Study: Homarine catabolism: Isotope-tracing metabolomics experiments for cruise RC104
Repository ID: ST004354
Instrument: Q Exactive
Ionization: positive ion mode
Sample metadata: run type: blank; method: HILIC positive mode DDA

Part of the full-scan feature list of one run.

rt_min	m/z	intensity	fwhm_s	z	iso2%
8.26	237.001	6.3e3	54	-	-
8.26	165.030	6.2e3	36	-	-
8.26	235.913	5.9e3	10	-	-
8.26	211.169	5.7e3	23	-	-
8.29	148.039	1.4e4	61	-	-
8.31	84.058	2.2e4	27	-	-
8.31	121.973	1.0e4	65	-	-
8.31	151.096	6.7e3	29	-	-
8.31	102.536	6.3e3	8	-	-
8.31	168.123	5.8e3	18	-	-
8.34	168.025	1.4e4	35	-	-
8.34	137.980	1.3e4	82	-	-
8.34	180.109	1.1e4	31	-	-
8.34	60.058	1.0e4	65	-	-
8.34	220.919	7.9e3	72	-	-
8.34	117.114	7.4e3	21	-	-
8.34	328.977	6.7e3	33	-	-
8.36	123.007	2.0e4	78	-	-
8.36	154.948	6.8e3	16	-	-
8.36	284.927	6.6e3	35	-	-
8.36	109.101	5.8e3	17	-	-
8.38	136.946	9.3e3	116	-	-
8.38	253.965	9.1e3	43	-	-
8.38	240.998	8.7e3	46	-	-
8.38	220.990	7.8e3	67	-	-
8.38	198.008	6.2e3	47	-	-
8.38	71.069	5.9e3	15	-	-
8.40	219.989	2.6e4	75	-	-
8.40	238.988	1.4e4	36	-	-
8.40	265.049	8.1e3	72	-	-
8.40	186.036	7.8e3	10	-	-
8.40	523.895	6.5e3	17	-	-
8.40	217.107	5.8e3	39	-	-
8.43	165.064	2.7e4	28	-	-
8.43	195.974	2.1e4	49	-	-
8.43	185.026	8.2e3	22	-	-
8.43	63.064	7.3e3	27	-	-
8.43	166.073	6.1e3	13	-	-
8.45	185.077	2.1e4	92	-	-
8.45	139.073	1.7e4	45	-	-
